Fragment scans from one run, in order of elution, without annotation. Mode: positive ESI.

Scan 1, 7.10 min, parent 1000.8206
{664.457  35, 663.454  100, 609.406  8, 608.396  27, 607.392  86, 552.332  42, 551.327  65, 496.269  15, 495.266  62, 439.204  12}

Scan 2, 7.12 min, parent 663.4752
{608.400  16, 607.387  32, 553.332  11, 552.331  28, 551.329  88, 496.270  36, 495.267  100, 440.208  14, 439.202  55, 383.141  44}

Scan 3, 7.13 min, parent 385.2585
{352.400  4, 276.134  4, 275.126  7, 274.120  15, 273.120  100, 231.095  6, 170.056  4, 162.997  6, 160.994  75, 102.012  17}

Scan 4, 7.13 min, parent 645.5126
{642.910  100, 642.441  51, 603.376  63, 601.326  71, 571.401  47, 540.401  51, 360.330  41, 331.749  47, 284.275  41, 125.094  51}

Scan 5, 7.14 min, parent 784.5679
{663.451  6, 526.563  6, 441.256  9, 439.198  12, 261.175  5, 125.122  7, 124.089  24, 123.095  24, 122.099  100, 120.972  5}

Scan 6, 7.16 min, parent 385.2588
{275.122  9, 274.123  16, 273.122  100, 231.100  5, 162.990  4, 160.997  76, 118.975  9, 102.014  21}

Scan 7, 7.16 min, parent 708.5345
{663.448  31, 608.395  24, 607.395  53, 552.336  11, 551.329  100, 496.264  31, 495.267  87, 440.205  18, 439.208  45, 383.131  11}

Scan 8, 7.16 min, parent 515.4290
{515.423  5, 513.411  100, 457.294  3, 277.281  3, 241.198  3, 160.076  5, 143.017  9, 115.020  11}

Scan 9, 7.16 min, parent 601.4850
{511.377  49, 477.508  63, 336.247  44, 311.294  65, 288.202  72, 283.288  65, 281.254  56, 261.176  100, 260.188  51, 203.127  44}

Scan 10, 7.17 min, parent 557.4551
{554.434  100, 524.607  85, 501.408  79, 470.237  65, 302.174  82, 284.276  56, 273.136  56, 163.114  65}

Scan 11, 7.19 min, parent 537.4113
{535.397  100, 495.390  14, 369.218  49, 313.277  21, 223.133  25, 220.187  17}

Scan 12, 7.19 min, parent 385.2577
{383.442  7, 382.286  6, 275.119  12, 274.120  19, 273.122  100, 233.091  7, 231.178  7, 160.997  57, 126.043  8, 102.011  35}

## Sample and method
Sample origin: Pseudomonas aeruginosa
MS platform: microTOF LC
Genotype: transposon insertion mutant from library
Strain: PA14
Extract: ethyl acetate/methanol
Project: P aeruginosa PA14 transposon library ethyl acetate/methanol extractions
